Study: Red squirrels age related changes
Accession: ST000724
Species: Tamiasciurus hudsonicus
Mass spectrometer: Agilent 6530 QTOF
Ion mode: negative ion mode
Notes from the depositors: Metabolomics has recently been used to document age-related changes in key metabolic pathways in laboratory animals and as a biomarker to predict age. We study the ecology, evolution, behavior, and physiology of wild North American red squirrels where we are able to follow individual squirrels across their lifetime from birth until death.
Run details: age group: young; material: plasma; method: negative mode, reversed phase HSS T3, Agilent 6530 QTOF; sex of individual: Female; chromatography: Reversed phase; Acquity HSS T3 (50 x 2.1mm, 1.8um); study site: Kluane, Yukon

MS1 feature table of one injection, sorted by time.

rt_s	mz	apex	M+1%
649	219.847	1.3e3	-
650	487.306	1.8e3	30
651	190.928	1.7e3	-
652	313.129	4.6e3	23
654	363.180	1.3e3	-
656	447.128	1.8e3	25
656	164.835	1.4e3	-
656	223.073	2.0e3	-
656	271.050	1.6e3	-
656	125.097	1.6e3	-
657	160.842	5.0e3	-
657	515.286	2.1e3	28
657	311.962	2.0e3	-
657	267.039	1.4e3	-
657	277.068	2.0e3	-
657	397.184	1.9e3	30
657	313.959	1.4e3	-
657	349.935	1.3e3	-
658	245.056	1.7e3	-
658	343.085	3.1e3	22
659	431.211	1.3e3	-
662	149.060	1.2e3	-
664	264.091	1.4e3	-
665	511.255	1.2e3	36
667	231.123	2.0e3	-
667	982.990	1.6e3	31
669	485.166	4.0e3	28
674	203.128	2.3e3	17
674	359.171	4.5e3	20
675	171.102	3.4e3	-
677	502.238	1.3e3	50
677	178.977	2.5e3	-
678	359.081	1.2e3	-
680	413.171	3.3e3	21
681	423.203	2.6e3	20
681	361.149	1.6e3	-
682	207.930	1.5e3	-
685	215.868	1.3e3	-
690	455.157	1.3e3	-
690	92.928	1.2e3	-
691	425.144	1.6e3	-
694	485.166	2.3e3	33
694	173.118	3.7e3	9
695	243.123	3.6e3	19
697	199.097	4.0e3	15
698	345.155	3.2e3	-
698	201.113	1.8e3	-
699	445.190	2.2e3	24
699	525.236	2.5e3	-
699	385.169	1.8e3	30
700	427.180	1.9e3	31
704	243.124	2.5e3	-
704	203.128	2.3e3	-
705	359.171	1.8e3	-
705	359.174	1.8e3	-
706	509.240	2.9e3	26
712	130.958	1.2e3	-
713	359.170	1.4e3	-
714	445.190	7.2e3	25
715	413.146	1.2e3	30
716	443.177	2.9e3	-
716	227.091	1.3e3	-
716	345.155	1.3e3	-
716	229.108	1.3e3	-
717	265.851	1.3e3	-
719	444.191	2.0e3	-
720	427.180	2.0e3	26
721	443.187	7.1e3	-
721	273.170	3.0e3	-
723	325.129	1.5e3	-
723	265.850	1.3e3	-
724	389.125	1.8e3	-
724	245.138	1.2e3	-
725	190.928	1.9e3	-
726	347.150	4.7e3	21
727	427.169	1.4e3	-
727	361.166	1.2e3	-
729	223.057	1.5e3	-
730	259.816	1.2e3	-
730	215.868	1.3e3	-
731	248.960	1.2e3	-
734	441.177	4.0e3	23
735	273.170	1.3e3	-
736	427.161	2.6e3	26
736	157.087	4.3e3	-
737	527.249	7.6e3	36
738	225.112	1.8e3	-
738	209.833	1.4e3	-
739	130.950	1.3e3	-
739	199.097	6.2e3	15
739	215.869	1.5e3	-
744	525.235	2.0e3	26
745	341.124	4.6e3	19
747	331.099	1.3e3	-
747	155.071	5.0e3	11
748	527.250	3.0e3	34
748	130.952	1.2e3	-
748	171.102	1.4e3	-
748	509.239	1.2e3	-
750	251.128	1.2e3	-
751	219.847	1.5e3	-
751	957.970	1.3e3	-
754	417.195	3.3e3	33
755	211.061	1.2e3	-
756	235.925	1.2e3	-
757	427.162	3.4e3	25
757	345.154	2.6e3	-
757	171.102	1.3e3	-
758	509.240	2.3e3	30
760	248.961	1.2e3	-
761	429.195	2.8e3	30
761	541.263	1.5e3	-
763	511.255	2.8e3	30
763	525.235	2.5e3	29
763	505.172	2.0e3	24
763	242.944	1.8e3	-
765	130.951	1.5e3	-
766	527.249	1.5e3	36
767	507.224	3.8e3	31
768	259.816	1.3e3	-
768	207.931	1.4e3	-
769	333.090	2.4e3	-
769	297.114	1.7e3	-
769	459.188	1.3e3	27
771	511.255	2.4e3	30
774	525.236	1.2e3	-
779	283.155	2.6e3	23
779	201.113	1.2e3	-
779	385.169	2.4e3	21
780	173.118	2.8e3	13
781	248.961	1.4e3	-
785	265.852	1.4e3	-
785	248.965	1.3e3	-
786	214.108	2.3e3	-
787	511.255	3.6e3	33
788	507.223	2.6e3	31
788	217.865	1.2e3	-
789	331.148	2.9e3	22
790	209.095	2.7e3	-
791	223.095	1.2e3	-
792	537.236	2.0e3	27
795	429.195	2.3e3	35
795	319.139	2.2e3	-
796	161.045	1.3e3	-
796	200.129	1.2e3	-
797	130.949	1.7e3	-
798	227.090	1.6e3	-
800	213.113	1.8e3	-
804	190.933	1.8e3	-
806	427.164	4.1e3	22
806	188.950	1.5e3	-
806	345.103	1.5e3	-
807	441.177	4.1e3	26
807	269.838	1.2e3	-
807	190.935	1.8e3	-
807	259.816	1.3e3	-
809	221.844	1.3e3	-
810	223.098	1.8e3	-
811	130.948	1.8e3	-
811	203.128	1.6e3	-
813	207.931	1.6e3	-
814	411.239	7.0e3	27
814	401.210	5.5e3	25
814	530.279	2.3e3	36
814	412.240	1.5e3	-
815	255.822	3.4e3	-
815	405.192	6.7e3	27
815	422.182	1.4e3	-
816	413.195	2.3e3	-
818	248.960	1.2e3	-
818	265.851	1.6e3	-
819	513.270	3.0e3	31
820	327.144	3.7e3	20
820	169.086	1.2e3	-
821	199.133	6.2e3	16
821	173.118	1.4e3	-
821	146.938	1.2e3	-
822	359.171	2.8e3	24
823	163.076	2.6e3	-
823	311.899	2.0e3	-
823	511.255	1.8e3	37
823	279.016	1.6e3	-
824	217.048	2.7e3	-
824	309.903	2.3e3	-
824	130.947	2.1e3	-
824	149.060	2.0e3	-
824	311.902	1.9e3	-
824	185.118	7.3e3	13
828	387.202	3.5e3	25
829	242.945	1.6e3	-
829	427.180	2.8e3	25
830	375.182	1.6e3	31
831	134.870	1.5e3	-
832	493.246	2.1e3	34
832	212.128	1.2e3	-
833	236.078	2.2e3	-
834	246.074	1.4e3	-
835	385.187	3.5e3	24
837	411.092	1.2e3	-
837	134.866	1.7e3	-
839	509.239	2.2e3	39
839	411.088	1.3e3	-
840	513.271	7.2e3	30
841	225.113	1.9e3	18
841	263.071	1.4e3	23
841	493.154	1.5e3	-
842	331.190	1.4e3	-
843	424.198	3.7e3	-
843	242.944	1.5e3	-
843	130.948	2.5e3	-
844	281.139	2.7e3	16
845	229.145	2.3e3	-
846	146.938	1.2e3	-
847	493.244	6.4e3	32
847	509.241	2.2e3	-
848	687.287	2.0e3	-
848	265.852	1.7e3	-
848	164.836	1.3e3	-
849	255.822	4.3e3	-
849	337.163	1.3e3	-
849	317.928	1.2e3	-
849	259.817	1.2e3	-
849	257.819	3.6e3	-
849	215.045	3.5e3	13
849	219.847	2.3e3	-
849	269.839	1.6e3	-
849	221.843	1.4e3	-
849	271.835	1.4e3	-
849	259.816	1.4e3	-
849	233.865	1.2e3	-
849	319.926	1.2e3	-
850	427.197	7.0e3	24
850	349.201	1.7e3	21
850	287.045	1.4e3	-
851	267.848	1.4e3	-
853	207.139	1.9e3	-
854	134.865	1.3e3	-
855	207.931	1.7e3	-
860	213.113	2.6e3	-
861	343.140	4.7e3	28
861	228.160	1.3e3	-
862	667.333	2.1e3	39
862	207.933	1.3e3	-
862	253.107	1.2e3	-
862	689.302	2.4e3	33
863	130.948	2.0e3	-
863	327.145	1.5e3	-
863	351.217	1.3e3	-
865	427.198	4.5e3	33
868	173.118	2.2e3	-
869	173.116	2.2e3	-
869	201.113	1.9e3	-
869	967.010	1.6e3	-
870	293.106	1.2e3	-
875	347.187	2.3e3	29
876	377.197	2.2e3	30
877	465.179	1.2e3	-
880	246.075	1.3e3	-
881	519.185	1.6e3	29
882	239.129	3.8e3	18
884	425.182	1.5e3	-
888	221.082	3.5e3	27
890	283.155	2.1e3	19
890	429.198	1.4e3	-
891	511.256	5.3e3	32
893	293.105	1.4e3	-
893	653.355	1.2e3	34
894	146.940	1.3e3	-
895	982.991	1.2e3	-
896	134.866	1.7e3	-
897	207.929	1.3e3	-
897	207.932	1.2e3	-
898	489.175	1.5e3	-
899	267.851	1.2e3	-
900	427.183	1.7e3	26
900	146.940	1.4e3	-
901	265.144	1.6e3	-
901	311.150	1.2e3	-
901	387.201	2.7e3	-
901	242.943	1.5e3	-
902	511.255	4.5e3	31
902	415.198	3.8e3	26
903	345.157	1.7e3	-
905	183.102	2.4e3	-
905	237.111	1.8e3	-
906	509.246	1.3e3	-
907	242.946	1.7e3	-
908	513.271	5.6e3	32
910	427.183	2.3e3	27
910	273.170	1.2e3	-
911	351.217	1.2e3	-
912	251.096	2.8e3	18
912	345.169	6.8e3	22
912	269.839	1.5e3	-
912	297.133	1.3e3	-
913	305.160	1.9e3	-
914	359.186	3.0e3	27
914	242.944	1.6e3	-
916	221.118	6.1e3	16
916	509.240	3.5e3	34
916	289.111	1.5e3	-
917	187.134	1.6e3	-
917	146.939	1.4e3	-
917	441.178	1.3e3	34
918	193.088	2.2e3	-
918	235.925	1.3e3	-
919	360.239	6.8e3	26
919	291.158	2.1e3	20
922	329.160	2.0e3	20
924	265.144	4.3e3	18
927	199.134	1.6e3	-
927	267.159	3.9e3	23
929	510.251	2.3e3	-
930	521.201	4.4e3	35
930	269.139	4.4e3	20
930	511.173	1.8e3	27
931	281.139	2.7e3	-
931	207.102	1.2e3	-
932	251.093	2.5e3	22
932	329.142	1.8e3	-
932	219.847	1.9e3	21
932	129.128	1.3e3	-
934	242.945	1.7e3	-
935	413.200	2.6e3	-
935	425.182	1.2e3	-
936	391.213	2.5e3	28
936	185.118	6.6e3	-
936	381.184	1.5e3	-
937	513.270	2.2e3	-
937	313.120	1.2e3	-
937	283.155	6.6e3	21
938	173.118	4.0e3	-
938	215.869	2.2e3	-
939	146.939	1.3e3	-
942	227.129	7.7e3	17
942	511.255	2.4e3	-
944	547.219	6.1e3	30
945	248.961	1.4e3	-
945	357.155	1.7e3	38
945	309.069	1.5e3	-
946	514.285	3.9e3	-
946	453.214	1.4e3	30
948	313.120	2.6e3	-
948	401.212	1.3e3	-
949	411.238	2.0e3	29
950	341.161	1.8e3	-
950	427.196	1.6e3	-
951	317.161	1.3e3	-
951	533.239	3.1e3	34
952	429.196	3.4e3	26
954	512.268	1.8e3	-
955	513.271	2.4e3	-
956	509.240	2.8e3	34
956	209.154	2.1e3	16
956	269.138	1.7e3	-
956	321.132	1.5e3	29
957	453.213	4.6e3	30
958	146.936	1.3e3	-
959	310.163	1.2e3	-
960	481.188	1.3e3	25
960	495.260	3.2e3	-
960	201.149	1.4e3	-
961	530.279	5.0e3	31
961	263.071	3.3e3	22
961	511.255	2.4e3	-
962	331.155	4.1e3	-
962	226.145	1.7e3	-
963	253.108	6.5e3	-
963	243.076	2.8e3	13
963	227.131	1.2e3	-
964	497.275	2.6e3	36
965	469.208	4.1e3	41
966	239.094	1.7e3	-
966	144.924	1.3e3	-
967	288.620	1.6e3	-
968	397.151	4.3e3	24
968	401.214	1.2e3	-
969	545.203	7.1e3	34
969	288.621	1.7e3	-
969	248.961	1.4e3	-
971	533.235	1.3e3	33
972	497.276	7.2e3	35
972	217.865	1.5e3	-
973	427.197	4.3e3	23
974	667.333	1.5e3	40
976	346.252	1.5e3	-
977	401.214	1.7e3	-
977	399.194	1.4e3	-
977	345.228	2.7e3	-
977	409.223	1.5e3	-
977	144.923	1.4e3	-
977	495.258	1.2e3	-
978	294.182	1.2e3	-
979	207.931	1.4e3	-
979	265.851	1.2e3	-
979	272.185	1.3e3	-
981	527.278	1.5e3	44
981	187.874	1.3e3	-
982	559.288	1.4e3	30
983	549.236	5.5e3	27
